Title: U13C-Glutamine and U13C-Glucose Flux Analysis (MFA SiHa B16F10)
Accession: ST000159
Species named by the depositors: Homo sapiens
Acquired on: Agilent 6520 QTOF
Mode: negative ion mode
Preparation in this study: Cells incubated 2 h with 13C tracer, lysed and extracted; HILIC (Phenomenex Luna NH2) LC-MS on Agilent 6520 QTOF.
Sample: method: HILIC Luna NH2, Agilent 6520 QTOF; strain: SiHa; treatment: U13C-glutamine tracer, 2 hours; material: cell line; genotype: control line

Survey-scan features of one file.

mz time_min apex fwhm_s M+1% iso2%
356.992 0.25 1.0e3 15 - -
174.056 0.32 1.0e3 7 - -
253.016 0.40 1.7e3 25 - -
272.103 0.40 1.2e3 18 - -
194.937 0.44 2.7e3 25 - -
120.036 0.49 1.6e3 17 - -
306.072 0.49 1.2e3 8 - -
288.908 0.52 1.0e3 85 - -
211.078 0.54 1.8e3 12 - -
845.648 0.55 1.2e3 22 - -
249.029 0.60 2.3e3 22 - -
306.075 0.60 1.1e3 23 - -
199.169 0.62 9.9e2 14 - -
327.028 0.64 1.1e3 25 - -
227.200 0.65 1.7e3 25 - -
192.069 0.65 1.3e3 41 - -
326.032 0.75 1.1e3 8 - -
443.133 0.77 1.6e3 15 - -
234.920 0.79 1.0e3 13 - -
272.102 0.80 1.1e3 21 - -
442.131 0.82 1.2e3 10 - -
249.029 0.84 2.1e3 7 - -
261.055 0.84 1.3e3 8 - -
291.097 0.84 9.9e2 27 - -
334.144 0.85 1.1e3 49 - -
174.058 0.87 1.6e3 73 - -
211.076 0.90 2.4e3 81 - -
261.061 0.92 3.6e3 4 - -
1033.985 0.92 2.2e3 5 - -
1176.236 0.92 1.9e3 4 - -
1002.925 0.92 1.3e3 6 - -
194.937 0.95 3.0e3 25 - -
326.029 0.97 1.7e3 14 - -
254.955 0.97 1.1e3 22 - -
192.070 1.00 1.1e3 9 - -
263.010 1.02 2.4e3 28 - -
233.924 1.02 1.3e3 70 - -
266.150 1.05 1.0e3 38 - -
691.974 1.07 2.5e3 5 - -
237.091 1.07 2.4e3 5 - -
958.971 1.07 2.1e3 6 - -
1176.234 1.07 2.0e3 4 - -
285.046 1.07 1.9e3 53 - -
807.992 1.07 1.1e3 7 - -
354.854 1.12 9.9e2 62 - -
465.164 1.14 1.6e3 6 - -
249.030 1.15 2.3e3 14 - -
192.068 1.15 1.1e3 35 - -
253.018 1.17 1.6e3 30 - -
325.030 1.19 1.6e3 63 - -
327.028 1.19 1.0e3 37 - -
332.270 1.22 1.2e3 55 - -
284.267 1.22 1.1e3 85 - -
367.242 1.24 1.5e3 72 - -
210.924 1.25 2.5e3 38 16 -
263.007 1.34 2.4e3 18 - -
254.904 1.34 1.0e3 18 - -
194.938 1.37 2.7e3 27 - -
270.879 1.40 1.5e3 16 - -
442.139 1.40 1.1e3 7 - -
409.239 1.42 1.0e3 52 - -
443.129 1.44 1.7e3 68 - -
253.016 1.44 1.6e3 11 - -
272.104 1.44 1.5e3 37 - -
176.928 1.44 1.1e3 19 - -
249.029 1.45 2.4e3 24 - -
285.045 1.45 1.8e3 12 - -
332.268 1.45 1.2e3 14 - -
176.980 1.47 1.5e3 13 - -
442.134 1.50 1.4e3 9 - -
396.862 1.50 1.2e3 16 - -
235.182 1.50 1.0e3 15 - -
312.906 1.50 1.0e3 67 - -
465.158 1.55 1.9e3 23 - -
326.032 1.55 1.6e3 33 - -
270.884 1.55 1.6e3 7 - -
334.142 1.57 1.1e3 11 - -
1033.987 1.59 2.1e3 3 - -
1030.007 1.59 1.6e3 3 - -
211.078 1.60 2.2e3 14 - -
176.983 1.62 1.7e3 54 - -
249.032 1.64 2.3e3 7 - -
443.134 1.64 1.8e3 17 - -
332.273 1.64 1.3e3 5 - -
150.938 1.64 1.0e3 29 - -
289.063 1.65 2.8e3 18 31 -
325.031 1.65 1.8e3 33 - -
146.031 1.65 1.3e3 4 - -
174.960 1.67 2.6e3 4 - -
285.050 1.67 2.0e3 6 - -
310.904 1.67 1.1e3 6 - -
234.923 1.67 1.0e3 14 - -
338.903 1.69 1.5e3 10 - -
286.101 1.69 1.1e3 66 - -
254.910 1.69 1.1e3 23 - -
210.931 1.70 2.4e3 9 - -
132.941 1.70 1.4e3 4 - -
235.186 1.70 1.3e3 4 - -
263.014 1.72 2.1e3 15 - -
155.952 1.72 2.1e3 10 - -
141.021 1.72 1.5e3 8 - -
312.914 1.72 1.0e3 9 - -
292.897 1.74 2.4e3 9 - -
275.115 1.74 1.8e3 8 - -
325.040 1.74 1.6e3 7 - -
442.141 1.74 1.4e3 14 - -
356.999 1.74 1.1e3 17 - -
192.910 1.74 1.1e3 8 - -
174.962 1.75 3.1e3 5 - -
193.061 1.75 2.6e3 8 - -
211.085 1.75 2.2e3 6 - -
396.869 1.75 1.0e3 10 - -
209.074 1.75 1.0e3 11 - -
233.053 1.77 2.1e3 9 - -
261.064 1.77 1.0e3 6 - -
176.988 1.79 1.5e3 9 - -
258.926 1.80 3.5e3 9 - -
417.080 1.80 2.5e3 6 - -
270.886 1.80 1.5e3 6 - -
465.163 1.82 1.7e3 17 - -
337.901 1.82 1.4e3 9 - -
265.148 1.84 3.6e3 6 - -
211.076 1.84 1.9e3 8 - -
227.202 1.84 1.7e3 9 - -
441.132 1.85 3.6e3 5 - -
806.984 1.87 1.7e3 9 - -
443.130 1.87 1.6e3 6 - -
270.882 1.89 1.5e3 21 - -
261.057 1.90 1.1e3 8 - -
982.998 1.92 1.8e3 20 - -
120.038 1.92 1.1e3 9 - -
116.963 1.94 3.1e3 31 - -
432.261 1.94 1.0e3 8 - -
192.070 1.95 1.8e3 19 - -
416.268 1.97 1.6e3 13 - -
388.133 1.97 1.5e3 10 - -
288.069 1.97 1.4e3 24 - -
98.952 1.97 1.2e3 32 - -
330.084 1.97 1.1e3 18 - -
253.021 1.99 2.8e3 22 - -
345.092 1.99 2.8e3 20 - -
275.107 1.99 2.4e3 28 - -
285.048 1.99 2.0e3 14 - -
334.142 1.99 1.7e3 22 - -
347.093 1.99 1.6e3 19 - -
291.101 1.99 1.6e3 23 - -
202.055 1.99 1.2e3 21 - -
134.973 1.99 1.2e3 34 - -
463.271 1.99 1.1e3 10 - -
292.892 2.00 3.1e3 18 - -
274.054 2.00 2.3e3 20 - -
233.048 2.00 2.1e3 20 - -
304.062 2.00 1.9e3 13 - -
326.032 2.00 1.8e3 11 - -
146.028 2.00 1.7e3 30 - -
254.959 2.00 1.7e3 25 - -
447.268 2.00 1.5e3 9 - -
250.074 2.00 1.0e3 26 - -
141.017 2.02 3.5e3 32 - -
176.982 2.02 3.0e3 27 - -
389.122 2.02 1.6e3 20 - -
288.910 2.02 1.4e3 24 - -
132.937 2.02 1.3e3 29 - -
263.007 2.02 1.2e3 15 - -
214.914 2.02 1.1e3 18 - -
155.947 2.04 3.1e3 29 - -
249.035 2.04 2.8e3 22 - -
331.104 2.04 1.8e3 19 - -
327.022 2.04 1.7e3 20 - -
306.074 2.04 1.3e3 29 - -
448.263 2.04 1.3e3 23 - -
138.939 2.04 1.2e3 26 - -
261.127 2.04 1.1e3 18 - -
286.912 2.05 3.1e3 20 - -
233.925 2.05 2.1e3 18 - -
310.903 2.05 1.5e3 25 - -
176.928 2.05 1.3e3 20 - -
449.281 2.05 1.2e3 32 - -
339.035 2.05 1.2e3 18 - -
193.057 2.07 2.2e3 19 - -
265.146 2.07 1.8e3 5 - -
318.147 2.07 1.6e3 15 - -
433.284 2.07 1.5e3 19 - -
329.095 2.07 1.3e3 25 - -
277.122 2.07 1.2e3 29 - -
350.109 2.09 1.1e3 18 - -
194.940 2.10 3.1e3 21 - -
304.065 2.10 2.1e3 8 - -
474.229 2.10 2.0e3 7 - -
433.293 2.10 2.0e3 22 - -
234.924 2.10 1.9e3 21 - -
432.263 2.10 1.5e3 22 - -
377.186 2.10 1.1e3 19 - -
447.278 2.12 1.6e3 17 - -
194.938 2.14 2.9e3 31 - -
461.280 2.14 1.4e3 17 - -
421.147 2.14 1.1e3 12 - -
416.276 2.15 1.5e3 6 - -
449.178 2.15 1.1e3 8 - -
304.166 2.15 1.0e3 19 - -
156.948 2.17 2.9e3 30 - -
361.187 2.17 1.6e3 34 - -
210.920 2.17 1.5e3 13 - -
552.332 2.17 1.5e3 11 - -
443.137 2.19 1.0e3 12 - -
174.059 2.20 2.2e3 37 - -
582.350 2.22 1.7e3 14 - -
254.905 2.22 1.3e3 33 - -
270.880 2.22 1.1e3 10 - -
168.963 2.24 1.8e3 25 - -
416.283 2.24 1.6e3 7 - -
556.323 2.25 1.6e3 28 - -
235.109 2.25 1.1e3 17 - -
607.378 2.25 1.1e3 37 - -
279.131 2.25 1.1e3 6 - -
463.289 2.25 1.1e3 9 - -
519.325 2.27 1.0e3 15 - -
555.344 2.30 1.2e3 5 - -
439.302 2.30 1.1e3 29 - -
459.297 2.30 1.1e3 12 - -
461.288 2.32 1.6e3 24 - -
258.921 2.32 1.1e3 9 - -
219.175 2.34 3.3e3 24 23 -
413.196 2.34 1.7e3 29 - -
265.106 2.34 1.1e3 6 - -
387.268 2.34 1.0e3 19 - -
447.286 2.35 1.3e3 13 - -
289.084 2.37 3.7e3 26 - -
279.124 2.37 1.1e3 12 - -
148.992 2.39 1.5e3 9 - -
344.171 2.40 1.5e3 30 - -
283.031 2.42 3.0e3 18 - -
573.218 2.42 1.1e3 12 - -
389.304 2.44 2.5e3 18 - -
150.934 2.44 1.9e3 19 - -
447.292 2.44 1.2e3 16 - -
203.053 2.45 2.1e3 23 - -
417.322 2.45 1.6e3 23 - -
341.125 2.45 1.5e3 18 - -
372.143 2.47 1.6e3 17 - -
123.012 2.47 1.5e3 13 - -
329.284 2.49 1.4e3 15 33 -
152.931 2.49 1.3e3 27 - -
219.044 2.50 2.3e3 134 - -
253.217 2.50 1.8e3 20 - -
401.325 2.50 1.6e3 12 - -
475.227 2.50 1.4e3 15 - -
256.236 2.50 1.3e3 23 - -
679.542 2.50 1.1e3 13 - -
653.534 2.52 1.4e3 18 - -
181.192 2.52 1.1e3 13 - -
642.575 2.54 1.9e3 13 48 26
628.514 2.54 1.8e3 15 55 -
479.175 2.54 1.5e3 16 - -
793.311 2.54 1.4e3 16 - -
656.545 2.54 1.4e3 15 39 38
315.079 2.54 1.2e3 9 - -
332.269 2.54 1.2e3 31 - -
630.527 2.54 1.2e3 12 56 72
443.133 2.54 1.1e3 12 - -
701.590 2.55 2.5e3 14 55 -
641.570 2.55 2.4e3 15 - -
405.301 2.55 2.2e3 20 - -
359.121 2.55 1.8e3 10 - -
625.504 2.55 1.6e3 17 - -
388.814 2.55 1.5e3 30 - -
601.238 2.55 1.4e3 23 43 -
390.307 2.55 1.3e3 6 - -
345.279 2.55 1.2e3 19 - -
533.387 2.55 1.1e3 12 52 -
91.022 2.55 1.0e3 13 - -
477.355 2.57 2.9e3 16 - -
551.344 2.57 2.0e3 13 - -
149.000 2.57 1.9e3 14 - -
654.532 2.57 1.3e3 17 49 -
386.818 2.57 1.1e3 30 - -
331.267 2.59 3.5e3 38 - -
93.035 2.59 2.8e3 15 - -
314.078 2.59 1.5e3 16 - -
677.548 2.59 1.5e3 16 - -
442.133 2.59 1.2e3 6 - -
401.135 2.59 1.1e3 13 - -
233.154 2.60 3.2e3 13 22 -
212.078 2.60 1.9e3 17 - -
297.050 2.60 1.3e3 9 - -
1041.040 2.60 1.3e3 52 - -
617.481 2.60 1.0e3 14 - -
235.180 2.62 2.8e3 11 - -
466.171 2.64 1.2e3 14 - -
604.351 2.64 1.0e3 18 - -
997.013 2.65 2.2e3 27 - -
272.103 2.65 1.6e3 18 - -
165.076 2.65 1.6e3 20 - -
553.340 2.65 1.4e3 18 - -
149.046 2.65 1.1e3 9 - -
134.047 2.67 2.7e3 21 - -
409.238 2.67 1.5e3 16 - -
578.351 2.67 1.4e3 8 - -
296.083 2.67 1.4e3 22 - -
608.393 2.67 1.2e3 15 - -
121.038 2.67 1.1e3 7 - -
569.362 2.67 1.1e3 12 - -
519.315 2.67 1.1e3 6 - -
480.312 2.69 2.0e3 11 42 -
356.105 2.69 1.9e3 14 - -
435.256 2.69 1.4e3 9 - -
437.268 2.69 1.1e3 18 - -
354.855 2.69 1.0e3 30 - -
538.348 2.70 2.5e3 13 43 105
506.329 2.70 1.5e3 17 - -
277.074 2.70 1.4e3 7 - -
556.330 2.72 3.3e3 15 34 31
492.344 2.72 2.5e3 15 40 -
594.385 2.72 2.1e3 13 - -
280.977 2.72 1.2e3 10 - -
183.076 2.72 1.1e3 27 - -
592.361 2.74 1.8e3 15 - -
508.340 2.74 1.6e3 17 - -
999.921 2.75 2.3e3 87 - -
982.995 2.75 2.0e3 33 - -
564.352 2.75 2.0e3 16 - -
484.131 2.75 1.7e3 14 - -
480.318 2.75 1.6e3 11 - -
112.052 2.75 1.1e3 49 - -
389.304 2.77 1.3e3 6 - -
374.139 2.82 1.7e3 18 - -
473.093 2.82 1.2e3 41 - -
215.165 2.84 1.1e3 20 - -
731.533 2.85 1.4e3 15 41 -
338.115 2.87 1.5e3 16 - -
471.081 2.89 1.6e3 51 - -
183.076 2.89 1.3e3 25 - -
247.056 2.89 1.1e3 17 - -
401.130 2.90 1.7e3 25 - -
203.054 2.90 1.1e3 38 - -
363.020 2.92 1.3e3 12 - -
337.096 2.94 1.4e3 45 - -
473.281 2.95 2.7e3 18 39 -
454.137 2.95 1.0e3 35 - -
282.034 2.97 3.5e3 111 - -
212.078 2.97 1.2e3 14 - -
433.137 2.99 2.1e3 17 37 -
218.038 2.99 1.6e3 39 - -
205.162 2.99 9.9e2 15 - -
841.505 3.00 1.4e3 20 53 -
395.247 3.02 2.9e3 19 28 -
867.515 3.02 2.8e3 17 - -
351.220 3.04 3.5e3 16 23 -
335.226 3.04 3.4e3 15 24 -
719.529 3.04 2.0e3 21 - -
469.286 3.04 1.9e3 15 - -
439.275 3.04 1.7e3 18 32 -
483.297 3.04 1.3e3 20 44 -
272.100 3.04 1.1e3 41 - -
659.511 3.05 2.0e3 23 45 -
279.039 3.05 1.5e3 33 - -
308.196 3.05 1.2e3 16 - -
425.256 3.07 2.8e3 16 25 -
588.438 3.07 2.3e3 21 44 -
868.525 3.07 1.5e3 17 - -
513.306 3.07 1.3e3 16 - -
527.321 3.07 1.2e3 11 - -
215.164 3.07 1.1e3 44 - -
791.488 3.09 3.2e3 17 52 -
817.503 3.09 3.1e3 18 - -
843.518 3.09 2.1e3 18 54 -
818.517 3.09 1.7e3 14 - -
263.097 3.09 1.5e3 18 - -
615.455 3.09 1.4e3 22 - -
358.955 3.09 1.1e3 47 - -
557.326 3.09 1.0e3 14 - -
148.992 3.10 2.4e3 54 - -
323.191 3.10 2.4e3 16 - -
243.065 3.10 2.3e3 40 - -
685.527 3.10 1.8e3 20 51 -
793.502 3.12 3.4e3 19 46 -
298.989 3.12 2.2e3 51 - -
289.063 3.12 1.7e3 23 - -
485.279 3.12 1.6e3 19 - -
845.533 3.14 2.9e3 19 - -
524.281 3.14 1.9e3 17 39 -
377.236 3.14 1.9e3 10 - -
193.055 3.14 1.8e3 52 - -
277.075 3.14 1.7e3 31 - -
411.241 3.14 1.6e3 17 39 -
526.293 3.14 1.5e3 20 - -
720.528 3.14 1.4e3 9 - -
513.311 3.14 1.2e3 11 - -
177.039 3.14 1.1e3 6 - -
340.201 3.15 2.6e3 9 - -
441.253 3.15 2.3e3 14 - -
463.304 3.15 2.0e3 21 - -
660.843 3.15 1.9e3 16 26 71
445.189 3.15 1.0e3 17 - -
614.454 3.17 2.6e3 22 - -
281.105 3.17 1.8e3 28 - -
247.059 3.17 1.5e3 36 - -
354.202 3.17 1.1e3 18 - -
427.131 3.17 1.1e3 15 - -
769.503 3.19 2.1e3 34 58 -
